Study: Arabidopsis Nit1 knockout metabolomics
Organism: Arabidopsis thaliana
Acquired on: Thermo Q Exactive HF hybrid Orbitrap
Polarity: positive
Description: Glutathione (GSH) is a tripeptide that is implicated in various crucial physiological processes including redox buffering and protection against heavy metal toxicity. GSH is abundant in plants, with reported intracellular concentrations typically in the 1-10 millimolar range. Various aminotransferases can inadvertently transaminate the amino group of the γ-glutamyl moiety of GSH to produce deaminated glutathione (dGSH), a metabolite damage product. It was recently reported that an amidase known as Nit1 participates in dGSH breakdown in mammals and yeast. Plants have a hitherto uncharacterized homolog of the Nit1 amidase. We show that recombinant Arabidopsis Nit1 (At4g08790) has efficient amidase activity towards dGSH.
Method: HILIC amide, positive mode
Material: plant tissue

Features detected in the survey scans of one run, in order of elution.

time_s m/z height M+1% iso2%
141 274.274 8.2e5 - -
141 431.393 7.0e6 26 5
141 91.054 4.4e6 7 -
141 418.208 3.3e6 18 -
141 97.029 2.1e6 - -
141 309.074 1.8e6 17 -
141 239.128 1.6e6 18 -
141 243.098 1.3e6 - -
141 146.060 1.3e6 8 -
141 253.107 1.0e6 - -
141 170.081 1.0e6 - -
141 371.126 9.2e5 - -
141 157.097 8.8e5 - -
141 207.077 8.8e5 - -
141 122.097 8.6e5 - -
142 118.065 2.5e6 - -
142 223.133 2.9e6 15 -
142 116.144 1.5e6 - -
143 102.055 2.9e6 - -
143 146.981 4.4e6 - -
143 207.179 1.1e6 - -
144 159.095 4.3e6 - -
144 118.065 2.7e6 - -
145 283.121 1.7e6 12 -
145 195.062 1.3e6 - -
145 184.061 1.3e6 - -
145 188.092 1.3e6 - -
145 121.068 1.1e6 - -
145 205.123 9.3e5 - -
145 362.145 2.3e6 10 -
146 257.102 4.1e6 13 -
146 118.065 3.8e6 9 -
146 310.024 3.7e6 12 13
146 147.044 2.2e6 - -
146 183.065 2.0e6 - -
146 189.040 1.9e6 - -
146 137.060 1.7e6 - -
146 109.043 1.6e6 - -
146 316.139 1.5e6 17 -
146 109.046 9.7e5 - -
146 179.071 8.4e5 - -
146 419.155 7.9e5 - -
146 130.050 3.2e6 - -
146 254.160 1.3e6 - -
148 109.101 2.9e6 - -
148 116.071 2.5e6 10 -
148 464.213 1.8e6 - -
148 149.137 1.7e6 - -
148 266.160 1.7e6 - -
148 133.101 1.5e6 15 -
148 101.060 1.5e6 - -
148 225.075 9.7e5 - -
148 441.137 8.9e5 - -
148 151.140 8.1e5 - -
148 145.123 7.9e5 - -
148 175.060 7.6e5 - -
149 155.070 1.8e6 9 -
149 150.151 8.6e5 - -
149 148.047 8.0e5 - -
150 101.060 2.3e6 - -
150 254.139 1.3e6 - -
150 166.058 7.9e5 - -
150 431.393 1.7e6 21 -
150 136.062 1.5e6 - -
150 124.087 9.9e5 - -
151 164.074 4.2e6 6 5
151 120.045 2.0e6 - -
151 388.201 1.9e6 20 -
151 144.139 1.4e6 - -
151 283.118 1.1e6 - -
151 97.065 7.6e5 - -
151 88.076 3.2e6 - -
151 302.160 4.6e6 17 -
151 123.044 1.7e6 - -
151 105.034 8.3e5 - -
152 285.097 5.2e6 13 -
152 328.067 2.4e6 14 -
152 112.039 1.6e6 - -
152 138.055 1.4e6 - -
152 128.071 1.3e6 - -
152 369.191 1.2e6 22 -
152 323.053 1.1e6 24 -
152 161.045 9.7e5 - -
152 127.112 8.5e5 - -
152 322.187 8.5e5 - -
152 281.160 3.8e6 14 -
152 119.107 2.9e6 6 -
152 122.097 8.7e5 - -
153 145.050 2.7e6 7 -
153 403.361 2.6e6 25 -
153 123.044 1.6e6 11 -
153 226.152 1.4e6 - -
153 163.060 1.1e6 - -
153 167.107 1.0e6 - -
153 239.187 1.0e6 - -
154 178.134 9.6e5 - -
154 203.158 1.8e6 - -
154 183.138 1.5e6 - -
155 192.066 4.9e6 12 -
155 113.023 4.7e6 6 -
155 275.076 4.4e6 13 -
155 165.128 3.0e6 - -
155 387.202 3.0e6 - -
155 85.029 2.0e6 - -
155 189.128 1.9e6 - -
155 313.032 1.8e6 10 -
155 221.118 1.7e6 - -
155 107.086 1.6e6 - -
155 147.117 1.4e6 14 -
155 149.096 1.2e6 - -
155 123.081 1.1e6 - -
155 297.058 1.1e6 - -
155 95.013 9.4e5 - -
155 425.158 8.6e5 - -
155 320.134 8.2e5 - -
155 274.129 1.1e6 - -
155 100.878 1.0e6 - -
155 103.400 1.0e6 - -
156 146.118 6.9e6 7 -
156 808.303 1.9e6 43 9
156 458.218 1.4e6 - -
156 234.134 1.2e6 - -
156 209.154 6.2e6 12 -
156 371.207 6.1e6 20 -
156 346.077 5.7e6 - -
156 242.087 5.5e6 10 -
156 133.101 4.1e6 15 -
156 271.166 3.9e6 - -
156 375.330 3.3e6 - -
156 116.071 3.2e6 - -
156 137.096 3.0e6 9 -
156 359.171 2.9e6 21 -
156 535.182 2.2e6 31 -
156 197.118 2.0e6 - -
156 197.067 1.4e6 - -
156 366.213 1.4e6 18 -
156 342.213 1.3e6 - -
156 298.056 1.3e6 - -
156 92.037 1.1e6 - -
156 190.108 1.0e6 - -
156 188.092 8.8e5 - -
156 310.132 7.7e5 - -
156 376.197 7.7e5 - -
156 314.091 7.6e5 - -
158 158.027 4.3e6 6 -
158 139.123 9.4e5 - -
159 116.071 2.6e6 - -
159 207.077 1.7e6 - -
160 81.034 3.0e6 - -
160 170.081 2.2e6 - -
160 254.160 1.1e6 - -
160 189.142 8.3e5 - -
161 176.147 3.4e6 11 -
161 385.186 8.3e5 21 -
161 205.123 1.1e6 14 -
161 284.113 9.3e5 16 -
161 442.171 8.8e5 31 -
162 132.102 1.7e6 - -
162 123.092 9.0e5 - -
162 103.058 3.0e6 6 5
162 181.086 1.1e6 - -
162 135.092 9.1e5 - -
162 163.076 8.8e5 - -
163 299.053 5.5e6 12 -
163 88.112 4.5e6 - -
163 283.079 2.0e6 9 -
163 341.171 1.7e6 17 -
163 132.066 1.7e6 - -
163 114.055 1.6e6 - -
163 296.008 1.2e6 - -
163 69.529 1.0e6 - -
163 98.060 9.9e5 - -
163 283.121 7.9e5 - -
163 146.154 7.7e5 - -
165 352.151 4.2e6 17 3
165 80.134 2.4e6 - -
165 106.050 8.0e5 - -
166 130.050 6.5e6 - -
166 387.202 3.8e6 - -
166 192.051 3.3e6 8 -
166 223.133 3.2e6 12 -
166 162.131 2.5e6 - -
166 280.103 1.9e6 - -
166 84.045 1.3e6 - -
166 270.098 1.3e6 9 -
166 183.065 1.2e6 - -
166 266.160 1.2e6 17 -
166 139.915 1.1e6 - -
166 382.118 1.0e6 20 -
166 282.155 9.6e5 - -
166 173.071 8.6e5 - -
166 137.060 8.1e5 - -
167 131.064 3.1e6 - -
168 457.234 1.1e6 27 -
168 100.076 7.2e6 - -
168 118.123 4.8e6 8 -
168 156.138 1.4e6 - -
169 418.208 4.1e6 22 3
169 88.515 1.8e6 - -
169 399.126 1.5e6 18 12
